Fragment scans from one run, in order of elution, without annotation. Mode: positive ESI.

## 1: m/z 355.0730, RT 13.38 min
250.971 100
267.006 70
73.049 49
251.972 35
268.989 24
166.989 21
206.999 20
252.949 16
222.938 14
79.055 11
144.081 11
199.966 11
116.056 10
242.150 9

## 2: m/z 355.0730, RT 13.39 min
250.972 100
73.051 64
252.957 55
267.007 33
222.946 27
251.966 25
268.006 19
88.025 16
80.065 15
58.027 11
165.980 10
313.333 10
253.958 8
339.184 8

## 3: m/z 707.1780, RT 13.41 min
707.174 100
283.058 1

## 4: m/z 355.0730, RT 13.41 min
73.049 100
250.973 89
267.000 60
186.194 53
165.981 41
268.995 38
88.080 38
116.059 36
131.085 29
267.997 27
252.943 23
256.921 22
74.048 22
206.995 20

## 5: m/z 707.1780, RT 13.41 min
707.177 100
267.994 1
263.132 1
481.397 1

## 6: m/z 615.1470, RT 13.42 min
615.146 100
269.001 2
283.052 1
223.084 1
147.067 1
73.049 1
269.997 1
267.008 1
270.998 1
149.049 1
284.054 1
224.087 1

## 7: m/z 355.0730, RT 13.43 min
186.189 100
88.077 29
266.999 18
73.051 15
102.094 15
250.968 12
192.988 10
187.194 10
111.116 6
88.024 6
116.106 5
270.289 5
222.936 5
256.262 5

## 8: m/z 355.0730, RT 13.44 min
186.190 100
102.094 27
88.077 20
187.194 16
250.970 10
267.002 8
252.968 7
256.271 6
88.026 5
109.106 5
166.989 4
74.050 4
251.974 4
269.009 4

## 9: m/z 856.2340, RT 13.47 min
856.232 100
854.238 3

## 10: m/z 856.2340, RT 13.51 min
856.232 100
854.236 4

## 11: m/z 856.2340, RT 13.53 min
856.231 100
854.239 3

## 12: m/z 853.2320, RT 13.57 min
853.233 100
357.075 1
269.001 1
267.003 1
343.021 1

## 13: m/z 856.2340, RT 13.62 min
856.232 100
854.228 3

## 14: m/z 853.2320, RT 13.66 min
853.234 100
357.072 1
267.009 1
269.005 1
283.060 1

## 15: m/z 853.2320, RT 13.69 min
853.235 100
357.081 1
283.052 1
281.053 1
343.019 1
358.068 1

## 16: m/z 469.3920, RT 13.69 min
469.390 100
228.911 11
197.948 7
261.894 6
262.896 3
230.908 2
229.915 2
172.125 1
116.057 1
318.748 1
411.217 1
403.211 1
292.056 1
357.663 1

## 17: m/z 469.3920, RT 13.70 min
469.391 100
197.947 13
261.891 12
228.909 9
217.948 5
263.886 5
166.986 4
116.052 3
228.939 2
230.903 2
279.903 2
215.953 2
229.918 2
262.902 1

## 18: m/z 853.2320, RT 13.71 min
853.233 100
269.003 1
283.044 1
355.074 1

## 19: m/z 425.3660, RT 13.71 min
425.365 100
165.094 25
133.054 19
123.120 8
121.067 6
203.111 6
177.087 5
147.057 5
88.073 5
109.107 5
149.052 5
119.086 5
95.091 4
149.042 4

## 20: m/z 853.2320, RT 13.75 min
853.233 100
281.053 2
283.057 1
282.058 1
357.081 1
136.050 1
725.379 1
356.071 1
268.008 1
358.071 1
269.007 1
147.067 1
223.064 1
767.560 1

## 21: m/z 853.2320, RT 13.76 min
853.234 100
149.042 1
281.058 1
301.058 1
269.003 1
806.759 1
341.017 1
282.053 1
147.067 1
266.987 1
358.080 1
494.297 1

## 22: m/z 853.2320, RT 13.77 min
853.234 100
282.047 1
300.124 1
281.057 1
550.489 1
411.748 1
343.019 1
597.486 1
356.067 1
400.971 1

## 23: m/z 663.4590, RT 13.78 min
495.269 100
439.207 84
383.145 63
327.081 35
496.274 30
440.209 19
551.333 11
384.148 11
328.082 4
497.272 4

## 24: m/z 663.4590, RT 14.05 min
495.271 100
439.208 80
383.145 53
327.081 32
496.273 23
440.212 18
551.335 10
384.148 9
328.084 5
497.278 3
552.342 3

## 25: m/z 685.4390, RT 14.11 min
685.436 100
366.271 7
602.134 7
89.073 7
221.089 7
365.270 6
506.393 5
614.322 5
295.188 4
295.153 4
320.149 4
648.538 4
113.138 4
73.046 4

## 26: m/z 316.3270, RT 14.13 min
88.079 100
106.089 68
316.326 55
70.069 55
157.093 23
102.090 21
120.919 20
298.317 18
86.067 17
144.094 17
115.964 17
225.127 9
103.958 8
149.036 8

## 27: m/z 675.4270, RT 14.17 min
675.428 100
419.185 1
541.346 1
555.374 1

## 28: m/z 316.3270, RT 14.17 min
88.077 100
106.089 51
70.068 49
316.326 28
298.320 14
272.293 14
299.323 10
98.968 10
163.118 9
185.087 8
163.865 7
102.090 7
277.164 7
149.038 6

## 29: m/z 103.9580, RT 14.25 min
93.060 100
92.052 89
65.042 32
79.057 18
77.043 11
66.044 9
67.047 9
89.043 9
67.055 8

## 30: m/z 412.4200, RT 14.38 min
230.252 100
212.241 25
231.254 14
227.203 13

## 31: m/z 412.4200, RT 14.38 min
230.252 100
212.241 27
231.255 13
227.205 8
213.245 3

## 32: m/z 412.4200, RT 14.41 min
230.252 100
212.241 27
231.255 13
227.205 11
213.243 3

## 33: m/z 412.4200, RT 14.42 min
230.252 100
212.241 29
231.254 13
227.205 9
213.244 3

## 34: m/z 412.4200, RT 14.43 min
230.252 100
212.241 27
231.256 13
227.205 10
213.243 5

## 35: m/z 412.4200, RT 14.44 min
230.252 100
212.241 26
231.255 14
227.205 11
213.245 4
394.416 3

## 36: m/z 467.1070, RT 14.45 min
467.108 100
212.092 7
240.238 7
285.269 5
91.053 4
215.086 3
248.150 3
190.109 3
171.025 3
79.058 2
343.130 2
427.197 2
123.083 2
202.179 2

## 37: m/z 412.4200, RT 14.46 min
230.252 100
212.242 23
231.253 11
227.204 9
95.087 4

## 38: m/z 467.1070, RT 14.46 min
467.111 100
91.055 3
147.065 3
173.128 3
331.409 3
213.069 3
305.766 2
428.487 2
134.101 2
193.034 2
222.094 2
109.067 2
109.103 2
179.172 1

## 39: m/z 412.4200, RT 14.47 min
230.252 100
212.242 27
231.254 12
227.206 6
95.089 4
213.247 3

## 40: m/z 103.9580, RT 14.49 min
93.062 100
77.040 91
65.042 70
89.041 28
91.906 26
94.906 26
92.053 25

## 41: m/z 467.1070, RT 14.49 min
467.106 100
324.826 4
198.044 4
204.184 3
269.254 3
153.002 3
347.162 3
427.122 3
198.219 2
95.092 2
168.131 2
341.006 2

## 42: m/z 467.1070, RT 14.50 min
467.109 100
214.248 14
214.165 7
393.168 5
133.104 4
95.091 4
452.281 3
420.306 3
224.047 3
426.473 3
430.051 3
146.089 3
181.121 3
221.129 3

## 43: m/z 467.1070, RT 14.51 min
467.102 100
166.984 22
308.289 15
139.068 12
335.795 12
149.045 9
246.135 9
298.315 7
393.220 6
393.199 6
200.112 6
339.073 6
385.181 5
224.013 5

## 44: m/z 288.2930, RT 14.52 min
88.079 100
106.089 68
70.068 46
178.966 15
102.096 14
248.994 12
107.067 11
85.104 11
270.273 10
207.002 8
271.288 7
222.942 6
150.088 5
182.055 5

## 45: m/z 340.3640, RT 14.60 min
340.364 100
102.094 35
88.078 31
93.073 5
116.112 5
81.072 5
95.090 4
142.093 4
130.127 4
100.079 4
74.062 4
83.086 3
85.106 3
89.080 3

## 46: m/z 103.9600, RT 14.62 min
92.049 100
65.041 34
67.046 31
93.060 18
79.064 17
51.029 14
65.049 6

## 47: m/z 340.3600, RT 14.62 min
340.363 100
102.094 41
88.078 40
116.111 12
74.062 10
130.127 8
228.235 5
100.077 4
116.102 4
242.248 4
83.088 3
229.230 3
144.143 3
111.118 3

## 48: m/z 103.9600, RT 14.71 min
92.053 100
63.031 18
67.057 18
79.049 13
77.040 12

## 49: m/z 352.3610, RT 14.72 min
352.362 100
86.099 27
87.101 2
156.142 2
142.126 1
170.155 1
112.081 1

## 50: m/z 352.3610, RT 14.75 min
352.361 100
86.099 22
142.126 2
212.007 1
146.972 1
267.000 1
184.168 1
87.104 1
170.155 1
93.075 1
214.009 1

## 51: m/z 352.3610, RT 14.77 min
352.361 100
86.099 25
140.119 1
170.155 1
157.140 1
124.086 1
156.139 1
270.065 1
97.104 1
170.984 1
83.086 1
140.108 1
213.012 1
112.082 1

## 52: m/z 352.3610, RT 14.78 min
352.361 100
86.099 28
270.065 4
156.143 4
212.009 4
77.045 3
267.003 2
87.102 2
170.989 2
142.129 2
229.046 1
84.079 1
97.064 1
112.079 1

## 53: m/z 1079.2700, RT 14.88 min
1079.272 100
1077.272 1

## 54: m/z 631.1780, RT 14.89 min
631.176 100
615.480 13
343.227 3
321.166 2
616.480 2
485.238 2
323.183 2
351.322 2
200.075 1
559.987 1
268.997 1
267.122 1
268.003 1
282.049 1

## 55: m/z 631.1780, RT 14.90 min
631.177 100
323.182 3
485.253 2
615.480 1
224.055 1
283.047 1
284.061 1
178.098 1
283.062 1
209.036 1
308.130 1
360.076 1

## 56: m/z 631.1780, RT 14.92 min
631.178 100
323.183 7
615.479 2
485.255 2
254.024 1
283.054 1
359.130 1
358.075 1

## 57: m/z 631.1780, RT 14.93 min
631.178 100
323.181 9
485.249 4
321.161 1
283.051 1
284.053 1
358.065 1
369.331 1
269.001 1
270.995 1
344.979 1
501.369 1
73.048 1
207.036 1

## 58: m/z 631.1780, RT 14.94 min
631.177 100
323.183 16
485.251 9
321.167 4
613.282 3
283.046 3
241.093 2
267.006 2
357.075 2
462.295 1
359.070 1
199.060 1
479.954 1
616.467 1

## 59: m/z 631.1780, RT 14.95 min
631.178 100
323.186 19
485.252 14
224.079 2
321.160 2
270.254 2
420.339 1
507.493 1
253.157 1
343.226 1
200.066 1
364.144 1
323.221 1
332.159 1

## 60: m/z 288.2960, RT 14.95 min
88.078 100
288.294 100
106.089 94
71.083 39
70.068 32
192.981 30
106.076 20
270.275 19
135.029 16
250.976 13
102.092 12
70.086 11
159.111 8
72.087 8

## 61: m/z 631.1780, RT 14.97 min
631.177 100
323.184 37
485.260 31
271.003 5
321.163 5
150.953 3
451.461 3
531.449 3
266.999 3
587.529 2
345.251 2
242.114 2
200.061 2
147.123 2

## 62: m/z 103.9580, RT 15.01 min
67.055 100
92.053 64
65.041 21
93.056 16
66.049 15
77.041 11
82.067 10
93.062 10

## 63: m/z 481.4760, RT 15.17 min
240.236 100
242.252 30
88.078 28
241.240 10
243.254 4

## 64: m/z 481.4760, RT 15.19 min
240.235 100
242.251 32
88.078 25
241.239 10
243.255 5

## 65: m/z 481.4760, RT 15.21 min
240.236 100
242.250 31
88.078 26
241.239 14
243.256 4

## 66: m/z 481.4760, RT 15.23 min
240.236 100
242.251 30
88.078 24
241.240 11
243.254 3

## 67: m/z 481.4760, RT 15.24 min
240.236 100
242.251 35
88.078 27
241.237 15
243.253 3

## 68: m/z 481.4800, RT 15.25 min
240.236 100
242.251 33
88.079 26
241.240 12
243.254 3

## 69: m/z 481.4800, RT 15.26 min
240.236 100
242.252 32
88.079 23
241.239 13
243.255 4

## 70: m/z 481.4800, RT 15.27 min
240.236 100
242.252 36
88.078 27
241.238 12
243.256 5

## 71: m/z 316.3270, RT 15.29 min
88.078 100
106.091 94
316.323 32
70.068 23
89.083 13
298.313 13
71.088 11
102.089 5
151.148 5
191.084 5
158.069 5
82.069 4
198.065 4
299.311 4

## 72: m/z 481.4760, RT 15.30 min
240.236 100
242.251 29
88.079 26
241.240 16
243.258 4

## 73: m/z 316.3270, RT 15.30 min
316.330 100
88.077 69
106.088 46
298.312 25
70.069 13
89.083 7
71.090 7
120.918 6
118.917 5
89.941 5
135.090 4
135.101 4
171.117 4
85.105 4

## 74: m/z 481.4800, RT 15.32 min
240.236 100
242.252 32
88.078 24
241.239 14
243.255 4

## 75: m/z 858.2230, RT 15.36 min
858.211 100
856.212 5

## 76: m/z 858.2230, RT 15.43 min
858.213 100
856.225 3

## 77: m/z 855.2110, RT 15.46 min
855.213 100
855.389 1

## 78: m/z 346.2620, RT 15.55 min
346.260 100
149.033 46
162.040 26
150.037 13
109.014 4
176.057 3
151.028 3
148.025 3
136.024 2
163.045 2
117.060 2

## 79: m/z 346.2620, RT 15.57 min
346.261 100
149.032 44
162.040 27
150.038 10
136.023 4
109.013 4
163.046 3
148.024 3
176.055 2
117.059 2

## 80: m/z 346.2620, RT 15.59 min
346.261 100
149.032 42
162.040 28
150.038 9
109.013 4
163.047 3
176.056 3
136.023 3
151.035 2
148.027 2
117.060 2

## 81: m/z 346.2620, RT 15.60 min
346.261 100
149.033 49
162.041 21
150.038 9
109.014 3
163.044 3
136.026 2
148.025 2
176.057 2

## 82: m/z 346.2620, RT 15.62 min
346.261 100
149.032 40
162.040 26
150.037 8
163.043 6
109.014 3
117.061 3
136.025 2
148.025 2
176.054 2
268.062 2
151.028 2
103.957 2
164.054 2

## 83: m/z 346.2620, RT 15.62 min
346.261 100
149.033 41
162.039 25
150.040 9
163.047 5
176.053 3
109.012 3
148.026 2
117.065 2
210.016 1
164.044 1
268.062 1
136.024 1

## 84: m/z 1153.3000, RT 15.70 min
1153.290 100
1151.290 5

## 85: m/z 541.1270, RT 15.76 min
541.127 100
285.046 1
394.122 1

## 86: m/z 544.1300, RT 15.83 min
543.125 100
544.125 63
543.187 1

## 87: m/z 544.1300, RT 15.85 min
543.125 100
544.126 66
543.182 1

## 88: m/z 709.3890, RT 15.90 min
219.136 100
263.083 100
615.049 69
670.642 69
281.063 67
343.190 62
313.149 58
482.394 58
441.145 52
702.580 52
102.133 50
493.345 48
707.667 48
237.075 46

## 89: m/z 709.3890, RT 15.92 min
652.588 100
177.170 90
179.168 78
483.396 78
149.096 73
480.237 73
147.061 70
487.332 70
135.124 68
138.034 68
653.881 68
174.136 65
87.980 63
637.292 63

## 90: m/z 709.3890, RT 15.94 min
117.054 100
501.327 87
598.318 57
331.216 54
452.079 54
99.084 49
646.639 49
194.092 41
133.104 40
313.216 40
284.205 38
478.214 38
535.263 37
198.132 35

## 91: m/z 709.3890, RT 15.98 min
695.462 100
348.151 77
675.540 74
207.035 62
439.135 54
666.505 53
433.747 46
608.391 46
377.269 43
549.409 43
400.136 39
324.182 35
477.186 33
503.652 32

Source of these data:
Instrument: Xevo G2 Q-Tof
Preparation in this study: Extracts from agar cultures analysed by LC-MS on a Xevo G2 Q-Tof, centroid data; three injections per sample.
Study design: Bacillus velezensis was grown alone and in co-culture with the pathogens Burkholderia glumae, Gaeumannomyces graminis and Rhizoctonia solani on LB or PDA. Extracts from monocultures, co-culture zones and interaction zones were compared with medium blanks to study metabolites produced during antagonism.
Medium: LB
Run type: medium control
Title: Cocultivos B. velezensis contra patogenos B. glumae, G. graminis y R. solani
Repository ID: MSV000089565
